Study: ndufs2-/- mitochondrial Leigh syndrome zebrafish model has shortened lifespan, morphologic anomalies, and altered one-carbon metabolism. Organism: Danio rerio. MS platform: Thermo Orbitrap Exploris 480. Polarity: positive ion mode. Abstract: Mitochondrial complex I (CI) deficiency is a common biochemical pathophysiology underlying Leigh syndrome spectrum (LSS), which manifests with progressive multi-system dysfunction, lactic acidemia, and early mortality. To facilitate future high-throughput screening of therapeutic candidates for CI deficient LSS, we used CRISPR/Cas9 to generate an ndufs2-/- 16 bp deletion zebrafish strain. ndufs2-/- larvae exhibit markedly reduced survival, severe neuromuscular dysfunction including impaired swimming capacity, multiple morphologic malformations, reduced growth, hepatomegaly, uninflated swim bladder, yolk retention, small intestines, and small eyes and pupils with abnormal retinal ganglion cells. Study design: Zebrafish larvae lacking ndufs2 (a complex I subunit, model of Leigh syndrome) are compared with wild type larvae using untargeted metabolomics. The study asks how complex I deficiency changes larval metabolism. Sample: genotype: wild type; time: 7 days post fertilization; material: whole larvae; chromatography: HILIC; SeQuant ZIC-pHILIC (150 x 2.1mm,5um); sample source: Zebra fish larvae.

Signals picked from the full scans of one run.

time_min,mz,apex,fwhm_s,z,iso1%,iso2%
9.53,627.950,2.9e6,17,1,17,17
9.56,90.091,1.7e6,16,-,-,-
9.58,508.004,1.8e8,14,1,11,3
9.58,529.973,7.5e7,13,1,15,13
9.58,571.000,2.9e7,13,1,16,14
9.58,589.010,2.0e7,13,1,16,13
9.58,1036.970,1.4e7,11,1,33,14
9.58,1015.001,1.1e7,13,1,23,8
9.58,165.051,5.0e6,16,1,7,16
9.58,586.977,3.5e6,11,1,14,3
9.58,509.001,3.3e6,14,-,-,-
9.58,181.029,2.9e6,17,1,9,-
9.58,551.955,2.6e6,19,1,14,15
9.58,1058.939,2.6e6,10,1,50,30
9.61,140.002,1.6e6,16,-,-,-
9.63,183.062,5.1e6,11,1,7,13
9.65,136.062,2.1e6,14,1,7,-
9.68,114.066,7.4e6,13,-,-,-
9.68,90.091,1.7e6,14,1,6,-
9.70,118.086,3.1e6,9,-,-,-
9.73,184.074,9.5e6,14,-,-,-
9.75,613.160,1.9e7,6,-,-,-
9.75,132.077,4.6e6,22,-,-,-
9.75,252.054,2.8e6,7,1,9,4
9.80,744.084,3.0e6,13,1,21,5
9.82,613.160,3.1e7,7,1,22,9
9.82,184.074,7.7e6,11,-,-,-
9.84,114.066,5.6e6,7,-,-,-
9.84,635.142,2.2e6,11,1,21,9
9.87,118.086,3.9e6,10,-,-,-
9.87,238.039,1.6e6,9,1,8,5
9.89,156.077,2.3e6,14,1,7,-
9.89,315.081,1.6e6,19,1,12,-
9.92,122.081,9.0e6,9,-,-,-
9.92,114.066,4.5e6,9,-,-,-
9.96,122.081,1.0e7,14,-,-,-
9.99,118.087,4.0e6,14,-,-,-
10.08,122.081,8.3e6,23,-,-,-
10.08,114.066,5.2e6,7,-,-,-
10.08,206.152,2.7e6,6,1,2,-
